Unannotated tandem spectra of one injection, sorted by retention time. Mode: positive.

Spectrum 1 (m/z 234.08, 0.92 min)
67.021,6 82.987,7
112.074,12 144.994,91
234.077,100

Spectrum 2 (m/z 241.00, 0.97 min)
73.030,7 213.994,98
223.978,72 232.004,100

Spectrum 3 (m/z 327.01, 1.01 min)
98.985,100 174.993,59
251.001,22 259.007,3

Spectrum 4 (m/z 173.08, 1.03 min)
59.912,4 72.046,10
78.037,5 89.072,10
101.060,7 118.869,5
155.072,9 173.080,100

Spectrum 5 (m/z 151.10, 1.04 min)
57.967,17 58.066,75
59.074,100 65.944,17
81.923,17 89.061,78
134.061,21

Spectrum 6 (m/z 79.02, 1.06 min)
61.012,25 62.020,5
63.999,72 79.022,100

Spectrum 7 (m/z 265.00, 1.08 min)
223.978,42 241.988,100
256.004,34

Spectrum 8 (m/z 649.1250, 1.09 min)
250.999,3 269.011,3
279.989,34 354.028,16
372.040,100 373.044,8
530.089,3 649.124,23

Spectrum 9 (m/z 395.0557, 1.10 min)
269.009,5 279.991,17
354.029,11 372.040,100
373.043,8

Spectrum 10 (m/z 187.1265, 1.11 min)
83.086,15 88.022,100
142.069,6 187.127,89

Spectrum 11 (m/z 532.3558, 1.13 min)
139.086,1 319.111,1
375.173,38 376.179,1
431.237,20 432.239,2
487.299,21 488.302,2
532.357,100

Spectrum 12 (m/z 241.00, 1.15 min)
73.029,14 213.993,100
223.978,62 232.004,75

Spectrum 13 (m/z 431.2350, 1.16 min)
57.071,12 263.048,12
319.110,36 335.279,12
375.173,100 376.178,11
431.236,34

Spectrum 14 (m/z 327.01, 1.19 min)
98.985,100 174.993,46
176.116,3 247.914,3
251.001,21 270.158,5

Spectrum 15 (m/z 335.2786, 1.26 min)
57.071,29 71.087,46
83.086,8 85.102,49
89.061,100 99.118,5
107.071,8 133.086,59
141.164,5 151.097,9
177.113,15 195.123,87
196.127,4 229.217,4
335.280,59

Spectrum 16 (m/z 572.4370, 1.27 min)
57.071,22 71.087,36
73.066,7 83.086,9
85.102,41 87.045,6
89.061,100 99.118,7
117.092,9 131.071,3
133.086,80 141.164,9
177.113,28 185.191,3
221.139,8 229.217,8
273.243,7 415.254,7
555.412,24 556.417,4
572.439,80

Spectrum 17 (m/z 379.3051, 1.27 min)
57.071,25 71.087,39
83.086,8 85.102,47
89.061,100 99.118,5
133.086,77 134.090,3
141.164,6 151.097,6
177.113,17 195.123,5
221.139,3 229.217,5
239.150,47 273.243,3
346.973,3 379.307,57

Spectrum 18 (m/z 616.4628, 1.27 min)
57.071,23 71.087,35
73.066,7 83.086,7
85.102,40 87.045,8
89.061,100 99.118,7
117.092,11 131.070,4
133.086,79 141.164,9
177.113,29 221.139,7
229.217,8 273.243,8
459.281,5 599.439,19
616.465,84

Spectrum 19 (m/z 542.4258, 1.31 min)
57.071,30 71.087,31
73.066,6 83.086,5
85.102,39 87.045,5
89.061,100 97.102,7
99.118,10 117.092,6
133.086,75 155.144,5
155.180,4 177.113,28
199.170,46 221.139,6
243.233,6 287.259,8
371.229,14 525.405,36
526.408,5 542.431,100

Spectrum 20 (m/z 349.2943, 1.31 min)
57.071,42 71.087,46
83.086,4 85.102,55
89.061,100 90.064,3
97.102,5 99.118,7
107.071,8 133.086,58
137.133,3 151.097,8
155.143,4 177.113,18
195.123,87 196.127,5
199.170,50 200.173,6
349.296,69

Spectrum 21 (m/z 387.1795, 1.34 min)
105.071,100 106.074,4
175.016,4 331.132,17

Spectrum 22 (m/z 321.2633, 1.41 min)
57.071,25 69.071,12
71.087,59 83.086,9
85.102,43 89.061,100
99.045,10 103.040,9
103.076,9 107.071,12
133.086,58 135.117,16
151.097,31 153.128,29
165.076,12 177.113,12
195.123,62 197.154,36
215.165,9 303.218,47
305.233,11 321.265,41

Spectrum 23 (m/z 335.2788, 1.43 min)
57.071,29 71.087,43
83.086,7 85.102,52
89.061,100 99.118,5
107.071,7 133.086,56
141.164,5 151.097,7
177.113,16 195.123,78
229.217,4 335.280,58

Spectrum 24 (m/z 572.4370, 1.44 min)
57.071,23 71.087,34
73.066,7 83.087,9
85.102,46 87.045,6
89.061,100 99.118,7
117.092,9 133.087,77
141.164,7 177.113,26
221.139,7 229.217,7
273.243,8 415.256,5
555.412,26 556.416,4
572.439,88

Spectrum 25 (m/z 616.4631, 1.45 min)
57.071,21 71.087,35
73.066,7 83.087,8
85.102,42 87.045,8
89.061,100 99.118,6
117.092,10 131.071,4
133.087,72 141.164,8
161.118,3 177.113,28
221.139,6 229.217,6
273.243,7 459.282,4
599.439,17 616.465,74

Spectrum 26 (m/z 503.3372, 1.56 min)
89.061,70 107.086,11
119.086,15 133.087,52
159.117,12 177.113,17
185.133,14 187.149,13
191.144,38 201.164,13
203.144,22 213.129,11
219.175,22 231.139,20
247.171,12 305.212,17
419.296,11 449.307,44
467.318,100 468.322,15
485.329,59 503.341,98

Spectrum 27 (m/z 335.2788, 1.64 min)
57.071,29 71.087,46
83.086,7 85.102,50
89.061,100 99.118,5
107.071,8 133.086,57
141.164,5 151.097,8
177.113,16 195.123,80
196.127,3 229.217,4
335.280,59

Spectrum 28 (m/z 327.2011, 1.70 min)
87.045,4 89.061,100
98.985,20 133.086,84
134.090,4 174.993,9
177.113,23 221.138,4
239.149,4 251.000,4
283.177,4 327.203,36

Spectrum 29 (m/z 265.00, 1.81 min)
223.978,40 241.988,100
256.004,32

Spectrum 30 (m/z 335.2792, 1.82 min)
57.071,30 71.087,44
83.086,7 85.102,47
89.061,100 99.118,7
107.071,7 133.087,55
141.164,4 151.097,6
177.113,16 195.123,78
196.127,4 229.217,3
335.280,53

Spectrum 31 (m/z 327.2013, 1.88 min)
89.061,100 90.064,3
98.985,15 133.087,81
134.090,4 174.993,8
177.113,23 221.139,4
239.149,4 283.176,6
327.206,41

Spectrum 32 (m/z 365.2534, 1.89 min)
69.071,9 81.071,6
89.061,36 95.086,7
97.066,6 107.086,6
133.086,16 135.117,37
153.128,65 163.097,9
171.139,9 177.112,6
195.124,17 197.154,100
209.103,8 215.165,25
259.191,24 303.219,7
347.244,92 348.248,12
349.259,11 365.256,14

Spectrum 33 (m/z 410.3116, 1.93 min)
57.071,20 59.050,13
71.087,34 83.086,9
85.102,36 87.045,11
89.061,25 103.040,84
103.076,63 121.086,17
131.071,10 133.087,29
147.066,14 197.154,11
207.123,30 229.217,9
235.118,20 253.129,52
347.281,9 393.285,100
394.288,13 410.313,39

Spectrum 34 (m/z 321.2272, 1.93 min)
57.071,6 69.071,8
71.087,9 81.071,6
85.102,10 89.061,20
97.066,6 103.040,9
103.076,11 107.086,6
119.071,9 133.087,11
135.117,27 147.066,8
151.097,22 153.128,52
165.077,15 197.154,55
215.165,15 303.218,100
304.221,8 305.233,13

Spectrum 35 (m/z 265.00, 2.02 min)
223.978,40 241.988,100
247.170,4 256.004,30

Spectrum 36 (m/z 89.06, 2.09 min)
70.066,100 71.070,13
72.045,76 89.060,11

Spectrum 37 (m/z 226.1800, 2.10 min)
69.071,5 71.087,3
81.071,14 83.087,11
95.086,16 97.066,5
97.102,8 107.086,8
109.102,3 111.081,3
114.092,3 114.962,3
121.102,10 124.113,5
163.148,21 173.133,6
180.175,42 181.160,9
181.178,3 198.186,11
208.170,6 226.181,100

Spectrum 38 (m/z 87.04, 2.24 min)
70.066,100

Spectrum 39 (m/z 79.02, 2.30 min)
61.012,21 62.020,5
62.991,2 63.999,66
79.022,100

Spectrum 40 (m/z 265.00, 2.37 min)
223.978,41 241.988,100
256.004,31

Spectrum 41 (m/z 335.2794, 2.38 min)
57.071,33 71.087,54
83.087,4 85.102,63
89.061,100 99.117,4
107.071,4 133.087,53
151.097,6 177.113,21
195.124,84 229.215,3
335.280,66

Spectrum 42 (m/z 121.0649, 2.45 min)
53.040,4 79.055,5
91.055,26 93.071,100
94.074,5 121.066,86

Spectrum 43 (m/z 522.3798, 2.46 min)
119.086,5 143.901,5
147.118,6 161.133,5
175.149,18 187.150,6
201.165,5 203.145,5
205.161,15 223.171,16
249.150,9 307.228,18
393.282,5 433.315,6
451.322,32 452.323,6
469.334,92 470.340,17
487.345,52 505.355,100
506.356,18 522.382,73

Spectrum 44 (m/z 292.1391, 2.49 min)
57.071,7 71.087,8
85.102,7 89.061,11
130.087,11 142.088,9
151.097,9 256.119,39
259.109,7 273.186,3
274.130,100 275.056,6
275.133,3 275.203,5
292.140,23

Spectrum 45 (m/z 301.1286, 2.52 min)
69.035,13 83.050,4
85.029,4 111.045,8
119.050,100 120.053,4
129.055,18 137.060,3
147.066,10 165.076,11
265.108,5 269.095,4
283.118,5

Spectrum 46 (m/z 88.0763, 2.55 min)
70.066,26 72.045,10
88.077,100

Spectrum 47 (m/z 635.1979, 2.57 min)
69.035,7 71.050,4
83.050,7 85.029,8
111.045,10 129.055,17
171.066,12 189.076,17
285.077,25 297.077,9
327.088,39 351.087,4
411.109,5 429.119,6
447.130,100 448.133,9
515.156,5 635.200,15

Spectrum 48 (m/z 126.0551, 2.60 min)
81.035,6 84.045,6
95.061,9 108.045,96
109.049,4 111.021,4
126.056,100

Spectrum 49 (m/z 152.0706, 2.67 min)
59.074,3 80.050,6
104.050,8 105.059,9
106.066,3 120.045,19
133.053,22 134.061,100
135.065,6 152.072,12

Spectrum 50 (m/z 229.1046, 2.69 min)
88.077,2 109.029,2
127.040,2 135.020,2
211.108,3 229.105,100

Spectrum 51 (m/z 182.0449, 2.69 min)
83.086,2 86.060,1
95.014,2 95.050,2
100.040,1 100.051,6
101.074,1 108.045,9
110.061,6 121.102,2
136.040,14 154.051,20
163.051,4 164.035,32
164.071,3 182.047,100

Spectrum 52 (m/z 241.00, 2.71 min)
60.045,10 67.055,8
72.077,10 83.878,8
114.056,9 129.913,8
169.055,10 213.993,100
223.170,18 223.977,68
232.004,79

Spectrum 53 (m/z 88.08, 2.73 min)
59.061,2 70.030,1
70.066,25 72.045,3
88.077,100

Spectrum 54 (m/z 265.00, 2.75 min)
99.056,7 223.978,41
241.988,100 256.004,33

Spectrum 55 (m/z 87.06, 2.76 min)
59.061,2 70.030,1
70.066,19 87.056,100

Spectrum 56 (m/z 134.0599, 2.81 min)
53.040,1 79.055,9
91.055,17 95.050,1
104.050,4 105.034,2
106.042,1 106.066,30
107.050,1 107.069,1
109.066,2 116.050,12
124.052,1 132.045,2
134.061,100

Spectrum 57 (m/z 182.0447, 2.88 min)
71.050,3 95.013,4
108.045,10 110.061,7
136.040,14 154.050,27
163.051,6 164.035,41
165.038,2 182.045,100

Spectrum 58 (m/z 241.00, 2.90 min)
54.054,6 60.045,6
78.872,6 112.051,8
213.994,100 222.814,9
223.170,10 223.978,66
232.005,95

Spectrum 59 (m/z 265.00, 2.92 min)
127.040,3 223.978,43
241.988,100 256.004,31

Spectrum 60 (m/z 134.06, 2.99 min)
53.040,1 79.055,9
91.055,17 104.050,3
105.034,2 105.058,2
105.071,1 106.066,30
107.069,1 109.066,2
116.050,10 124.053,1
132.045,2 134.061,100

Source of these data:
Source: Microbacterium_sp
Mass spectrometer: Q Exactive
Preparation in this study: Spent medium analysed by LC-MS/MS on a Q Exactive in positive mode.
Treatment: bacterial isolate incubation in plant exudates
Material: spent medium
Method: Q Exactive, positive mode, LC-MS/MS
Strain: URHA0036
Dataset: Avena isolates exudates uptake
Keywords: Avena, isolates, exudates, uptake
MassIVE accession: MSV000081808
